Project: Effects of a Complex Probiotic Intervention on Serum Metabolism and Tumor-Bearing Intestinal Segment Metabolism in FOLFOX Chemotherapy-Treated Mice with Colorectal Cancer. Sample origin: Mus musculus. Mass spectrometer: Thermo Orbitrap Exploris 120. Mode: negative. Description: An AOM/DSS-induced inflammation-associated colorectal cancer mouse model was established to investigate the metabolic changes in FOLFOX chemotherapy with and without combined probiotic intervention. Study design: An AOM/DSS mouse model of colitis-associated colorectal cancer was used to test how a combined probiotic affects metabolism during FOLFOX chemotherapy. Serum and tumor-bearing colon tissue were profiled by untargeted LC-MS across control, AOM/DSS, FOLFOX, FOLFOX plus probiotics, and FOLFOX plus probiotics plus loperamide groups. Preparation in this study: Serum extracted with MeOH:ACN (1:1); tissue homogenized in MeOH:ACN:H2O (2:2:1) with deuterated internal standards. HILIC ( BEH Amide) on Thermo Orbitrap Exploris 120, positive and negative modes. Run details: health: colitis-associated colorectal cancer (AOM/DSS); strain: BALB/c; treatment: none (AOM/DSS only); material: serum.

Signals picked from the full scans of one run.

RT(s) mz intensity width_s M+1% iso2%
105 764.552 1.3e7 6 - -
105 789.609 4.5e6 4 53 -
105 687.538 3.5e6 6 44 12
106 178.050 5.0e7 3 10 -
106 255.232 8.2e6 83 - -
106 281.247 5.4e6 39 - -
106 279.232 5.2e6 84 21 -
106 880.614 2.5e6 3 61 -
107 761.578 7.3e7 5 46 11
107 261.042 4.4e7 3 11 4
107 183.081 4.0e7 3 11 -
107 84.620 3.2e6 5 - -
107 885.646 2.4e6 3 56 -
107 759.562 9.8e6 5 46 -
107 723.518 6.8e6 7 44 42
107 172.097 5.2e6 3 8 -
107 117.055 2.9e6 3 - -
107 176.038 2.1e6 3 - -
108 602.299 1.0e7 5 33 31
108 747.562 7.4e6 5 45 9
109 578.300 2.2e7 5 30 27
109 626.343 1.2e7 5 36 -
109 629.319 1.9e6 6 - -
109 602.344 2.7e7 5 33 -
109 273.006 1.4e7 5 13 4
109 245.092 6.3e6 3 14 -
109 605.319 3.7e6 5 32 -
109 101.024 2.8e6 4 - -
109 733.546 2.3e6 5 39 -
110 582.375 4.5e7 5 32 6
110 558.332 2.5e7 5 30 35
110 556.316 1.6e7 5 - -
110 585.350 5.8e6 5 30 7
110 508.338 1.8e6 5 29 -
111 580.359 3.3e7 5 30 -
111 190.053 5.5e6 3 8 5
111 158.081 5.1e6 3 - -
111 583.334 3.9e6 5 - -
111 1077.651 2.7e6 3 57 -
111 1079.667 2.1e6 3 53 -
111 1075.635 2.0e6 4 73 -
112 554.301 3.2e7 5 29 25
112 581.319 8.0e6 4 24 -
112 89.024 5.1e6 10 - -
112 464.313 4.1e6 4 25 -
112 141.016 3.7e6 12 - -
112 568.360 3.0e6 5 34 5
112 217.002 2.5e6 11 - -
113 578.344 8.5e7 5 31 -
113 530.300 3.3e7 4 26 31
113 524.276 1.3e7 4 30 -
113 557.320 9.5e6 5 - -
113 1073.681 3.2e6 3 53 30
113 504.307 2.8e6 5 29 -
113 1049.624 2.7e6 3 55 79
113 1025.628 2.1e6 3 53 45
113 554.344 1.0e8 4 29 5
113 500.276 2.0e7 4 30 -
113 462.297 3.1e6 4 22 -
114 602.299 1.5e7 3 33 32
114 480.307 8.2e6 4 28 -
114 478.292 4.2e6 3 27 -
114 629.319 4.2e6 3 33 -
114 608.390 4.0e6 3 31 -
114 610.406 3.1e6 4 38 9
114 1121.682 3.0e6 3 63 -
114 628.322 2.4e6 3 - -
115 626.344 6.4e7 4 35 11
115 578.300 1.9e7 3 32 31
115 596.391 6.6e6 4 30 6
115 605.319 4.7e6 3 - -
115 436.281 4.3e6 3 21 -
115 584.352 3.0e6 4 - -
115 528.307 2.5e6 4 32 -
115 604.321 2.4e6 3 - -
115 201.112 2.2e6 3 - -
115 602.344 1.0e8 4 34 13
115 558.331 1.9e7 3 29 31
115 585.351 5.2e6 5 - -
115 1125.708 4.5e6 3 52 29
115 508.338 4.0e6 5 24 -
115 476.276 2.9e6 5 26 -
115 606.375 2.9e6 5 32 -
115 897.542 2.9e6 3 54 -
115 1149.705 2.3e6 3 - -
116 883.529 1.0e8 3 50 -
116 909.545 4.7e7 3 55 -
116 899.560 2.0e7 3 44 14
116 98.170 3.9e6 3 - -
116 1105.733 3.8e6 5 61 19
116 907.527 3.1e6 3 - -
117 885.546 1.8e9 3 52 17
117 582.375 1.6e8 5 31 6
117 98.394 7.5e7 3 - -
117 98.506 4.0e7 3 - -
117 221.389 2.3e6 3 - -
117 580.359 1.0e8 4 32 -
117 871.529 3.1e7 3 51 17
117 881.514 1.9e7 3 49 -
117 514.282 8.9e6 3 27 -
117 583.334 2.1e6 5 - -
118 857.514 2.2e8 3 50 -
118 568.359 1.2e7 4 32 -
118 1101.704 8.2e6 3 47 -
118 1099.686 6.4e6 3 51 -
118 1077.707 4.7e6 4 55 -
118 95.391 4.4e6 3 - -
118 506.323 2.4e6 5 34 -
119 578.344 2.9e8 3 32 -
119 1097.673 8.0e6 3 64 -
119 504.307 6.9e6 3 28 -
119 581.319 5.8e6 3 16 -
119 875.560 3.7e6 3 - -
119 556.295 3.6e6 3 - -
119 566.345 2.0e6 3 - -
119 861.545 2.0e8 3 47 24
119 524.276 3.5e7 3 30 -
119 1073.673 2.6e7 3 57 33
119 1019.605 4.5e6 3 54 24
119 95.839 3.7e6 3 - -
119 95.504 3.2e6 2 - -
119 576.329 2.1e6 5 29 -
119 297.096 2.0e6 3 22 -
120 554.344 5.2e8 4 29 6
120 500.276 5.6e7 3 30 -
120 1049.675 3.1e7 3 53 18
120 847.529 9.2e6 3 55 -
120 995.605 5.5e6 3 52 27
121 833.514 9.7e7 2 48 -
121 480.307 4.2e7 3 23 4
121 530.300 2.5e7 4 27 32
121 552.328 1.4e7 3 30 -
121 557.319 1.3e7 5 24 -
121 1025.628 4.3e6 4 62 60
121 975.636 3.9e6 3 50 -
121 566.380 2.4e6 3 28 -
121 636.346 2.4e6 3 31 -
121 478.292 2.3e7 3 25 -
121 89.024 9.5e6 2 - -
121 540.328 7.0e6 3 27 9
121 283.263 4.2e6 86 - -
121 973.619 3.1e6 3 46 -
122 971.605 3.4e6 3 56 -
123 476.276 6.0e7 3 26 -
123 584.354 1.1e7 4 28 6
123 540.365 4.5e6 3 32 6
123 526.313 2.1e6 3 30 -
123 452.276 3.4e7 3 23 4
123 570.375 3.6e6 3 24 -
123 466.328 1.9e6 3 34 -
124 89.024 6.3e8 3 0 1
124 608.354 3.2e6 5 33 -
124 217.011 2.0e6 6 9 8
125 89.024 6.9e8 5 0 1
125 187.041 1.5e8 5 6 1
125 186.045 3.6e7 6 2 27
125 90.027 2.4e7 4 - -
125 201.037 4.9e6 5 6 -
125 221.011 3.0e6 7 - -
125 92.034 2.7e6 5 - -
125 293.032 2.0e6 3 7 -
125 87.008 1.8e6 5 - -
128 283.081 5.3e6 2 13 -
129 598.370 2.6e6 3 31 6
132 103.040 2.4e7 3 5 1
132 201.057 1.0e7 3 7 1
132 407.279 4.1e6 4 26 5
132 200.060 2.5e6 3 - -
132 570.339 2.0e6 4 30 5
132 146.965 2.6e6 14 - -
135 201.057 8.0e6 4 8 -
135 200.060 1.9e6 4 - -
137 243.061 7.6e6 4 10 1
138 146.965 2.6e6 5 - -
142 89.024 3.9e6 5 - -
147 146.965 2.5e6 7 - -
148 619.287 1.0e7 3 32 -
152 619.287 4.3e7 2 32 8
152 89.024 6.7e6 3 - -
152 183.015 5.7e6 4 5 1
153 599.318 2.9e6 3 28 -
155 595.287 5.3e6 2 29 -
155 146.965 3.6e6 4 - -
156 164.071 8.4e6 5 10 -
156 343.071 2.8e6 3 20 -
157 89.024 4.3e6 5 - -
158 130.087 2.0e7 4 7 -
158 203.082 7.2e6 3 12 -
158 133.105 6.7e6 2 7 -
158 222.134 2.1e6 4 9 -
159 152.995 1.9e6 3 - -
159 367.104 4.6e6 5 14 3
160 218.102 6.6e6 3 10 -
163 146.965 3.3e6 4 - -
168 182.031 2.3e7 5 5 1
168 89.024 2.1e7 3 - -
168 139.025 2.8e6 5 5 -
169 215.032 4.8e7 6 7 33
169 242.051 4.0e7 11 7 2
169 547.166 6.2e6 5 22 -
169 126.019 3.8e6 10 6 -
169 359.118 3.6e6 3 15 4
169 269.086 2.9e6 10 10 -
169 344.133 2.1e6 4 16 -
169 85.029 2.1e6 3 - -
170 144.029 4.8e6 7 6 -
170 328.106 1.3e7 3 12 4
170 217.002 4.5e6 21 7 2
170 148.043 4.2e6 3 - -
172 79.957 2.9e6 2 - -
173 249.021 1.0e7 3 - -
173 499.049 3.3e6 3 - -
173 749.077 2.0e6 2 - -
173 624.063 2.0e6 3 - -
174 124.007 2.3e8 5 0 5
174 304.069 2.2e7 5 9 4
174 125.010 4.8e6 5 - -
174 79.957 3.2e6 3 - -
175 271.003 2.9e6 5 3 9
176 179.055 8.0e7 10 7 1
176 367.104 6.1e7 11 14 3
176 89.024 3.4e7 6 3 1
176 113.024 2.2e7 10 5 1
176 101.024 2.0e7 10 4 1
176 161.045 1.7e7 10 6 1
176 366.107 1.6e7 11 - -
176 119.034 1.4e7 10 4 1
176 71.013 1.3e7 9 3 -
176 143.034 1.1e7 4 7 1
176 239.076 1.1e7 10 8 2
176 547.167 6.2e6 4 24 7
176 146.045 5.8e6 3 - -
176 347.083 5.5e6 3 36 -
176 131.034 4.3e6 10 6 -
176 149.045 3.6e6 10 5 -
176 144.029 3.5e6 4 - -
176 359.118 3.1e6 3 12 -
176 85.029 2.5e6 2 5 -
176 141.016 2.9e6 46 - -
178 128.035 2.3e7 3 5 -
178 308.097 1.4e7 3 11 2
178 116.071 1.5e7 3 5 -
181 296.134 3.4e6 3 13 -
181 269.087 2.1e6 4 - -
183 156.990 9.5e7 3 4 8
183 352.943 8.8e6 3 9 22
183 450.920 8.0e6 3 11 29
183 89.024 6.1e6 3 - -
183 214.048 5.0e6 3 7 6
183 254.967 3.6e6 3 7 14
183 548.897 3.4e6 3 13 34
183 408.910 1.9e6 3 9 29
183 212.032 5.4e6 3 8 7
198 99.006 4.7e6 4 - -
198 89.024 2.4e6 13 - -
198 721.956 2.0e6 2 - -
198 586.971 2.0e6 2 - -
198 70.337 6.8e6 2 - -
198 510.023 2.5e6 8 - -
198 710.477 2.0e6 3 - -
199 779.997 1.1e7 5 20 -
199 727.015 1.0e7 5 44 -
199 686.014 6.8e6 5 14 -
199 985.506 4.8e6 5 148 -
199 739.497 4.7e6 5 13 -
199 1026.507 4.4e6 5 - -
199 657.495 3.8e6 6 - -
199 1160.986 2.5e6 5 79 -
199 1038.488 2.1e6 5 - -
200 141.016 6.4e8 8 4 1
200 387.024 4.3e8 5 11 2
200 469.027 3.7e8 5 14 3
200 551.030 3.0e8 5 16 4
200 305.022 2.6e8 7 9 2
200 633.033 2.2e8 5 18 5
200 715.035 1.6e8 5 20 6
200 223.019 1.1e8 7 7 1
200 797.037 6.8e7 5 23 6
200 879.040 4.1e7 4 26 5
200 820.998 3.3e7 5 22 4
200 903.001 2.9e7 5 24 6
200 961.043 2.8e7 4 25 7
200 985.003 2.5e7 5 29 6
200 1067.006 1.8e7 5 25 8
200 1043.045 1.6e7 4 32 6
200 850.019 1.4e7 5 51 -
200 809.018 1.3e7 5 59 -
200 891.021 1.3e7 4 27 -
200 768.017 1.2e7 5 18 -
200 932.022 1.2e7 5 29 -
200 920.042 1.1e7 4 23 -
200 973.023 1.1e7 4 63 -
200 1149.008 1.0e7 4 28 7
200 1014.025 1.0e7 4 28 -
200 70.337 1.0e7 3 - -
200 1002.045 9.9e6 3 21 -
200 1055.026 9.3e6 3 65 -
200 1125.048 9.1e6 4 34 4
200 1096.027 8.7e6 3 27 -
200 838.039 8.1e6 4 64 -
200 1026.005 7.7e6 5 25 -
200 79.448 6.7e6 5 - -
200 1084.047 6.7e6 4 34 -
200 1108.007 6.5e6 5 28 -
200 891.522 6.4e6 4 56 -
200 1137.029 6.2e6 3 74 -
200 879.542 5.9e6 5 19 -
200 920.543 5.8e6 4 19 -
200 961.544 5.8e6 4 122 -
200 1014.527 5.6e6 4 24 -
200 768.518 5.1e6 5 12 -
200 1002.547 4.9e6 3 22 -
200 1043.548 4.9e6 3 105 -
200 903.503 4.3e6 5 164 -
200 1178.031 4.3e6 3 32 16
200 1067.508 4.2e6 5 103 -
200 1096.529 4.2e6 3 20 -
200 756.036 4.0e6 4 52 -
200 1108.509 3.9e6 4 19 -
200 1084.549 3.8e6 3 - -
200 1166.050 3.8e6 3 74 -
200 1125.552 3.6e6 3 85 -
200 1149.511 3.5e6 4 81 -
200 1190.010 3.2e6 4 41 -
200 797.539 3.1e6 4 13 -
200 645.013 3.0e6 4 - -
200 88.560 2.6e6 5 - -
200 1178.533 2.4e6 4 - -
200 861.999 9.9e6 5 19 -
200 932.524 5.8e6 5 61 -
200 780.499 4.2e6 5 52 -
200 944.504 4.2e6 5 62 -
200 1078.986 4.1e6 5 18 -
200 821.500 3.9e6 5 - -
201 656.993 3.9e7 7 17 4
201 738.996 3.6e7 7 18 5
201 944.002 8.1e6 5 - -
201 698.496 4.5e6 5 - -
201 862.501 4.4e6 5 - -
201 996.984 4.0e6 5 22 -
201 1119.988 3.8e6 5 39 -
201 1037.985 3.5e6 5 30 -
201 874.482 2.5e6 5 - -
201 1172.968 2.4e6 5 38 -
201 956.485 2.3e6 5 - -
202 509.019 1.9e7 8 - -
202 697.994 1.1e7 6 16 -
202 615.992 8.4e6 7 37 -
202 591.022 7.0e6 7 18 5
202 791.978 6.8e6 7 17 -
202 1008.964 6.6e6 7 24 -
202 832.979 6.2e6 5 - -
202 750.976 6.1e6 6 24 -
202 873.981 5.2e6 5 - -
202 914.982 4.9e6 5 57 -
202 955.983 4.8e6 5 21 -
202 1090.967 4.4e6 5 28 -
202 967.963 3.0e6 4 24 -
202 751.478 2.7e6 6 55 -
202 792.480 2.7e6 6 - -
202 833.481 2.4e6 5 - -
202 997.487 2.4e6 5 - -
202 1049.966 2.4e6 3 - -
202 1079.488 2.4e6 5 - -
202 574.991 2.9e7 7 13 -
202 427.017 1.8e7 8 12 3
202 492.988 1.7e7 8 12 -
202 345.014 1.6e7 9 10 3
202 410.985 1.0e7 10 10 3
202 709.975 6.9e6 3 - -
202 926.962 6.5e6 5 21 -
202 668.974 5.8e6 4 - -
202 844.959 5.5e6 4 25 -
202 762.957 4.7e6 4 17 -
202 141.022 4.4e6 8 - -
202 627.973 4.3e6 5 45 -
202 696.986 4.0e6 5 - -
202 778.988 3.7e6 4 - -
202 885.961 3.7e6 3 - -
202 803.958 3.4e6 3 20 -
202 710.477 2.5e6 3 - -
202 860.991 2.5e6 5 - -
202 669.476 1.9e6 4 - -
202 938.942 1.9e6 3 24 -
203 181.008 8.6e6 11 5 -
203 263.011 6.2e6 10 6 -
203 580.056 3.2e6 2 - -
203 680.954 2.9e6 5 20 -
203 586.971 2.7e6 4 - -
203 721.955 2.6e6 4 - -
203 662.059 2.5e6 2 - -
203 688.970 2.1e6 3 - -
203 897.942 2.0e6 3 - -
203 647.969 2.0e6 3 - -
204 170.042 1.1e7 3 7 -
204 99.006 5.7e6 8 - -
204 416.051 5.1e6 3 - -
204 498.053 4.3e6 3 - -
204 614.983 3.6e6 6 - -
204 334.048 3.6e6 3 9 -
